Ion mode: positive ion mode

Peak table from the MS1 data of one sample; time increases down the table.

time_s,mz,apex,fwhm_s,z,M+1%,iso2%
1111,146.932,6.1e0,6,-,-,-
1112,614.628,4.1e0,7,-,-,-
1113,444.770,1.5e1,8,-,-,-
1114,156.963,9.6e0,8,-,-,-
1115,302.860,1.8e1,7,-,-,-
1115,113.938,1.0e1,19,-,-,-
1115,381.851,8.1e0,11,-,-,-
1116,138.972,1.2e1,6,-,-,-
1116,403.741,9.8e0,13,-,-,-
1116,124.959,9.1e0,10,-,-,-
1116,128.031,6.1e0,7,-,-,-
1116,273.878,5.1e0,9,-,-,-
1117,159.967,1.9e1,10,-,-,-
1117,103.966,9.8e0,9,-,-,-
1117,579.624,5.1e0,11,-,-,-
1118,435.755,1.6e1,7,-,-,-
1118,156.969,9.1e0,10,-,-,-
1118,127.974,3.0e0,8,-,-,-
1119,149.953,1.1e1,10,-,-,-
1121,163.945,1.6e1,6,-,-,-
1121,291.888,7.1e0,7,-,-,-
1121,275.858,5.1e0,7,-,-,-
1122,155.972,1.0e1,9,-,-,-
1122,109.970,4.1e0,6,-,-,-
1122,644.621,3.4e0,9,-,-,-
1123,281.058,2.0e1,5,-,-,-
1123,144.961,1.6e1,20,-,-,-
1123,443.771,1.0e1,6,-,-,-
1123,339.822,8.1e0,9,-,-,-
1123,695.567,3.0e0,9,-,-,-
1124,409.744,9.8e0,4,-,-,-
1124,517.702,5.1e0,8,-,-,-
1124,526.709,5.1e0,9,-,-,-
1125,407.763,1.1e1,13,-,-,-
1125,223.994,1.0e1,9,-,-,-
1125,135.946,9.1e0,16,-,-,-
1125,385.851,7.1e0,8,-,-,-
1126,306.902,1.4e1,9,-,-,-
1126,128.034,7.1e0,9,-,-,-
1126,441.757,6.1e0,13,-,-,-
1126,376.840,4.1e0,6,-,-,-
1127,125.963,2.0e1,5,-,-,-
1127,297.852,7.1e0,12,-,-,-
1128,138.971,1.1e1,7,-,-,-
1128,330.859,9.1e0,7,-,-,-
1129,399.741,7.1e0,14,-,-,-
1130,102.962,5.1e0,13,-,-,-
1130,190.977,5.1e0,8,-,-,-
1130,579.653,4.1e0,8,-,-,-
1131,140.951,2.1e1,9,-,-,-
1131,185.989,1.5e1,6,-,-,-
1131,603.638,3.0e0,7,-,-,-
1132,117.978,1.1e1,6,-,-,-
1132,163.964,8.3e0,7,-,-,-
1134,444.762,1.0e1,9,-,-,-
1135,406.746,1.0e1,7,-,-,-
1135,124.958,8.1e0,7,-,-,-
1135,298.089,7.1e0,14,-,-,-
1137,298.852,1.1e1,9,-,-,-
1137,244.885,8.1e0,11,-,-,-
1138,159.966,1.1e1,5,-,-,-
1138,446.767,9.1e0,7,-,-,-
1139,135.951,1.4e1,10,-,-,-
1139,188.980,1.0e1,10,-,-,-
1139,221.086,8.1e0,7,-,-,-
1140,291.820,1.2e1,13,-,-,-
1140,138.972,1.2e1,24,-,-,-
1140,293.828,9.1e0,6,-,-,-
1142,128.030,9.1e0,11,-,-,-
1143,330.852,7.1e0,8,-,-,-
1144,179.069,8.1e0,5,-,-,-
1144,178.993,7.1e0,11,-,-,-
1144,153.127,6.1e0,13,-,-,-
1146,447.758,6.6e0,10,-,-,-
1146,293.888,6.1e0,7,-,-,-
1146,384.838,5.1e0,5,-,-,-
1147,405.737,1.2e1,9,-,-,-
1148,161.968,1.9e1,16,-,-,-
1149,486.757,4.1e0,10,-,-,-
1150,282.050,1.0e1,10,-,-,-
1150,259.856,7.1e0,8,-,-,-
1150,386.848,7.1e0,10,-,-,-
1151,103.964,1.7e1,21,-,-,-
1152,113.965,1.4e1,10,-,-,-
1154,382.844,1.0e1,23,-,-,-
1154,221.087,9.1e0,9,-,-,-
1154,159.958,9.1e0,7,-,-,-
1154,128.032,4.1e0,9,-,-,-
1155,140.953,1.9e1,14,-,-,-
1156,223.068,1.3e1,11,-,-,-
1157,452.775,6.1e0,9,-,-,-
1158,195.916,9.1e0,9,-,-,-
1159,293.881,8.7e0,9,-,-,-
1160,244.881,9.1e0,10,-,-,-
1160,403.753,8.1e0,7,-,-,-
1161,163.969,6.3e0,9,-,-,-
1161,441.783,6.1e0,8,-,-,-
1162,296.857,7.1e0,6,-,-,-
1162,290.894,5.4e0,14,-,-,-
1163,480.735,6.1e0,6,-,-,-
1165,178.990,6.1e0,6,-,-,-
